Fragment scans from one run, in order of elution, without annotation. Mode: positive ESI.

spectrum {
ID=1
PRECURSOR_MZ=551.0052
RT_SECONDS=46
90.9001 2066
114.9679 2095
115.9594 8407
117.9620 3715
133.9685 2710
148.0116 1927
198.1408 2179
268.9311 2123
286.9328 1983
370.8495 1927
470.9806 2012
475.4459 1955
515.4778 2932
526.9910 9999
527.4895 3156
536.9994 3073
538.4805 2793
545.9653 1899
}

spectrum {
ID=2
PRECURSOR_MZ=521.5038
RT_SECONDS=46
141.1095 4250
318.9113 6000
321.9288 3188
376.3363 3874
386.4683 3313
395.9758 2937
453.9271 3562
459.0194 3249
463.4980 3374
493.2554 4187
498.4983 3813
498.5498 2876
498.9716 4250
507.5031 9999
507.9995 7997
509.9888 3501
513.9715 4499
516.5029 3501
}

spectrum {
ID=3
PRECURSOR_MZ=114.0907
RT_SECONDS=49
113.0533 583
113.0808 2815
113.9619 2087
114.0921 9999
}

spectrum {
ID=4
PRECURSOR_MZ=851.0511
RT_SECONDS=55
227.9241 1067
228.0821 1036
229.9352 900
308.0709 945
337.9596 975
338.9264 945
445.3489 1128
454.9439 960
543.9609 1174
563.9575 1417
563.9711 945
675.9681 1097
676.0092 915
799.9398 975
808.0057 9999
808.9924 1875
811.0018 1555
836.5344 960
}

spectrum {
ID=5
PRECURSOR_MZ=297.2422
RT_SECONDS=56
95.0846 4035
103.0850 3669
135.0875 6699
183.1385 5595
201.1293 3762
225.0632 4770
235.1005 4953
238.1369 3762
239.2361 4863
240.1751 4770
241.0786 3579
257.2462 4770
258.0243 2202
258.3182 642
261.2531 5229
270.0559 4863
281.1571 6972
297.2463 9999
}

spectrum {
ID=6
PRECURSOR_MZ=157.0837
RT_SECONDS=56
95.0439 2536
95.0885 3493
106.9951 3874
111.1151 2009
113.0977 2153
114.9700 3156
127.0166 3589
138.0377 3349
147.1013 3635
157.0834 9999
}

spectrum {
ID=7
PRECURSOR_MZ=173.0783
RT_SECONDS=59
84.9602 7245
109.0710 9275
109.0980 2029
109.1125 7680
125.9837 9421
131.9293 2174
150.0135 9999
}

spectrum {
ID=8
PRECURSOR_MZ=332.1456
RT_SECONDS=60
99.1216 2342
149.0630 9999
150.0828 5903
183.0954 2658
227.1077 946
249.1358 2658
289.1866 2297
290.8760 2342
296.0521 1577
301.1187 1621
307.9316 2342
314.8808 2297
}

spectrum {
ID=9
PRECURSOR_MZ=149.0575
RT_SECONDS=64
90.9778 9999
105.0337 8107
123.0754 5404
130.0024 6082
131.0152 7706
136.9933 7974
}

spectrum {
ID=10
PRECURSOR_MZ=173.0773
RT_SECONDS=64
93.0658 5361
95.0845 4455
97.9907 5546
103.0486 4091
113.0575 3454
121.0593 4726
128.0177 3818
140.0370 4636
150.0110 6635
155.1056 5273
173.0767 9999
}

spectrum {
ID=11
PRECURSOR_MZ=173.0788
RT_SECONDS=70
87.0434 6606
95.0846 4953
98.0577 3762
98.8763 5414
105.9546 5869
109.1084 9813
118.0037 5043
131.9225 826
154.9671 5043
155.1058 4221
156.1050 3393
173.0770 9999
}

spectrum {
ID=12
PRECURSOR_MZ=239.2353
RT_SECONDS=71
82.0772 6269
83.0852 8656
85.0959 5971
89.0635 8061
123.0468 7162
123.1204 5820
151.0952 9999
152.9519 8954
162.0063 7460
163.0682 8954
177.1329 8207
181.1236 4030
205.1239 4924
206.1017 9550
220.7891 7909
223.0753 5971
223.1139 8061
239.2363 8207
}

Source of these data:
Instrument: maXis
Study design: Forensic study of skin chemistry from swabs of volunteers' hands (fingers and palm) and of their personal objects such as phones, keys and wallets. Samples come from many healthy volunteers, analysed by LC-MS/MS.
Run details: method: C18 reverse phase, ESI positive, maXis Impact HD; run type: blank
Dataset: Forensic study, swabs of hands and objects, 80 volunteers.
